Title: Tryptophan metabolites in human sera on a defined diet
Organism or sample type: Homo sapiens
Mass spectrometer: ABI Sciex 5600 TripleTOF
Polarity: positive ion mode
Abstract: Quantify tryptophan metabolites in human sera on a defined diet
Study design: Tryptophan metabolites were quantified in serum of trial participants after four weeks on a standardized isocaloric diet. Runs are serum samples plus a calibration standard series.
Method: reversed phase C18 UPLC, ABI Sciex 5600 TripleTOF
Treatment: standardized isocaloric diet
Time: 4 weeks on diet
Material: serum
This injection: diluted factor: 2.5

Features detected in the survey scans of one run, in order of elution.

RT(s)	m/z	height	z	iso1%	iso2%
683	373.315	2.2e2	-	-	-
683	147.128	1.4e2	-	-	-
683	251.189	1.1e2	-	-	-
683	239.261	1.0e2	-	-	-
685	429.298	6.7e2	-	-	-
685	348.255	5.6e2	-	-	-
685	416.264	5.5e2	-	-	-
685	326.269	3.8e2	-	-	-
685	395.375	1.0e2	-	-	-
688	281.205	2.7e2	-	-	-
688	367.254	2.1e2	-	-	-
688	436.307	1.4e2	-	-	-
688	428.374	1.3e2	-	-	-
688	268.186	5.4e1	-	-	-
690	433.329	4.4e2	-	-	-
690	387.282	3.3e2	-	-	-
690	371.359	2.0e2	-	-	-
690	465.497	1.5e2	-	-	-
690	310.205	1.4e2	-	-	-
690	427.213	1.2e2	-	-	-
690	411.345	1.2e2	-	-	-
692	427.282	4.4e2	1	32	-
692	419.276	3.3e2	-	-	-
692	457.237	1.4e2	-	-	-
692	472.192	1.4e2	-	-	-
692	339.251	6.0e1	-	-	-
692	205.145	5.5e1	-	-	-
695	297.295	3.7e2	-	-	-
695	413.315	3.4e2	-	-	-
695	473.331	3.2e2	-	-	-
695	241.206	2.9e2	-	-	-
695	287.217	2.8e2	-	-	-
695	195.140	2.2e2	-	-	-
695	279.189	2.1e2	-	-	-
695	292.261	2.1e2	-	-	-
695	464.337	2.0e2	-	-	-
695	279.263	1.9e2	-	-	-
695	381.320	1.4e2	-	-	-
695	213.131	1.4e2	-	-	-
695	155.094	1.3e2	-	-	-
695	351.343	1.0e2	-	-	-
695	467.209	9.9e1	-	-	-
697	451.367	4.2e2	-	-	-
697	447.309	3.7e2	-	-	-
697	432.360	2.8e2	-	-	-
697	383.286	2.4e2	-	-	-
697	366.266	1.4e2	-	-	-
697	235.156	7.2e1	-	-	-
697	70.996	7.2e1	-	-	-
697	102.099	6.9e1	-	-	-
697	61.011	6.0e1	-	-	-
697	81.075	6.0e1	-	-	-
697	199.189	5.7e1	-	-	-
697	94.073	5.2e1	-	-	-
702	175.165	8.4e2	-	-	-
702	401.298	6.4e2	-	-	-
702	351.218	4.3e2	-	-	-
702	153.141	3.3e2	-	-	-
702	135.129	1.9e2	-	-	-
702	411.293	1.7e2	-	-	-
702	133.113	9.7e1	-	-	-
702	249.175	9.5e1	-	-	-
702	119.097	7.5e1	-	-	-
702	137.109	6.7e1	-	-	-
704	266.200	7.5e2	-	-	-
704	407.329	2.0e2	-	-	-
704	395.250	1.0e2	-	-	-
704	295.275	6.4e1	-	-	-
706	354.126	4.8e2	-	-	-
706	335.221	4.4e2	-	-	-
706	55.010	2.3e2	-	-	-
708	421.351	9.4e2	-	-	-
708	381.355	7.7e2	1	36	-
708	295.184	6.7e2	-	-	-
708	235.194	6.1e2	-	-	-
708	255.186	5.6e2	-	-	-
708	329.233	5.6e2	-	-	-
708	270.236	3.8e2	-	-	-
708	367.255	2.7e2	-	-	-
708	453.261	2.5e2	-	-	-
708	400.303	1.9e2	-	-	-
708	236.186	1.9e2	-	-	-
708	269.166	1.5e2	-	-	-
708	301.177	1.4e2	-	-	-
708	491.339	1.4e2	-	-	-
708	165.105	1.4e2	-	-	-
708	401.304	1.3e2	-	-	-
708	373.264	1.3e2	-	-	-
708	422.321	1.2e2	-	-	-
708	331.306	1.1e2	-	-	-
708	363.255	1.0e2	-	-	-
708	123.109	7.9e1	-	-	-
708	56.968	6.5e1	-	-	-
711	499.309	4.4e2	-	-	-
711	330.302	2.3e2	-	-	-
711	305.201	2.1e2	-	-	-
711	224.092	1.6e2	-	-	-
711	433.815	8.8e1	-	-	-
711	357.842	7.2e1	-	-	-
713	333.202	5.4e2	-	-	-
713	219.160	1.5e2	-	-	-
713	413.262	1.4e2	-	-	-
713	370.399	8.4e1	-	-	-
715	253.207	4.3e2	-	-	-
715	139.124	2.6e2	-	-	-
715	329.283	1.1e2	-	-	-
718	423.248	7.9e2	-	-	-
718	264.222	6.4e2	-	-	-
720	262.207	6.1e2	-	-	-
720	240.221	3.7e2	-	-	-
720	450.323	2.9e2	-	-	-
720	477.369	1.8e2	-	-	-
720	159.979	7.0e1	-	-	-
722	296.291	8.5e2	-	-	-
722	383.280	7.8e2	-	-	-
722	241.205	5.7e2	-	-	-
722	347.225	4.2e2	-	-	-
722	115.974	4.1e2	-	-	-
722	341.130	3.6e2	-	-	-
722	114.101	3.3e2	-	-	-
722	313.176	3.1e2	-	-	-
722	126.974	2.9e2	-	-	-
722	90.514	2.8e2	-	-	-
722	278.280	2.7e2	-	-	-
722	351.253	2.3e2	-	-	-
722	99.976	2.0e2	-	-	-
722	95.093	2.0e2	-	-	-
722	451.329	2.0e2	-	-	-
722	102.099	9.3e1	-	-	-
722	151.089	7.5e1	-	-	-
722	143.119	7.3e1	-	-	-
725	337.237	5.1e2	-	-	-
725	225.172	3.7e2	-	-	-
725	292.221	2.0e2	-	-	-
725	237.134	1.8e2	-	-	-
725	200.185	1.3e2	-	-	-
725	210.132	8.8e1	-	-	-
725	170.134	8.5e1	-	-	-
727	325.200	8.9e2	-	-	-
727	167.124	5.4e2	-	-	-
727	121.111	4.9e2	-	-	-
727	393.342	2.7e2	-	-	-
727	151.126	1.9e2	-	-	-
727	241.131	1.7e2	-	-	-
727	239.264	1.2e2	-	-	-
729	481.297	8.6e2	1	28	-
729	275.216	7.7e2	-	-	-
729	312.287	7.6e2	1	34	-
729	221.176	7.3e2	-	-	-
729	239.188	5.4e2	-	-	-
729	127.051	1.7e2	-	-	-
729	321.202	1.6e2	-	-	-
729	301.175	1.6e2	-	-	-
729	130.061	1.6e2	-	-	-
731	421.353	9.4e2	-	-	-
731	323.219	8.5e2	-	-	-
731	350.270	8.4e2	-	-	-
731	260.195	7.5e2	-	-	-
731	383.337	7.5e2	-	-	-
731	124.975	7.3e2	-	-	-
731	96.969	7.2e2	-	-	-
731	478.355	6.6e2	-	-	-
731	348.252	6.0e2	-	-	-
731	335.163	5.4e2	-	-	-
731	98.969	5.3e2	-	-	-
731	395.250	5.2e2	-	-	-
731	324.221	4.7e2	-	-	-
731	108.090	4.5e2	-	-	-
731	279.188	4.5e2	-	-	-
731	124.097	4.2e2	-	-	-
731	414.316	3.7e2	-	-	-
731	293.209	3.4e2	-	-	-
731	242.310	3.4e2	-	-	-
731	136.124	3.1e2	-	-	-
731	285.097	3.1e2	-	-	-
731	367.215	2.8e2	-	-	-
731	100.965	2.7e2	-	-	-
731	213.134	2.5e2	-	-	-
731	143.972	2.5e2	-	-	-
731	84.966	2.2e2	-	-	-
731	309.203	2.1e2	-	-	-
731	235.156	2.1e2	-	-	-
731	123.108	1.9e2	-	-	-
731	169.102	1.9e2	-	-	-
731	220.203	1.8e2	-	-	-
731	129.080	1.5e2	-	-	-
731	123.092	1.4e2	-	-	-
731	117.968	1.4e2	-	-	-
731	339.303	1.3e2	-	-	-
731	315.212	1.2e2	-	-	-
731	270.308	1.1e2	-	-	-
734	177.072	9.1e2	-	-	-
734	353.288	5.4e2	-	-	-
734	249.173	3.7e2	-	-	-
734	354.293	3.1e2	-	-	-
734	359.282	2.7e2	-	-	-
734	328.286	2.7e2	-	-	-
734	279.124	2.6e2	-	-	-
734	69.998	1.7e2	-	-	-
734	188.074	1.5e2	-	-	-
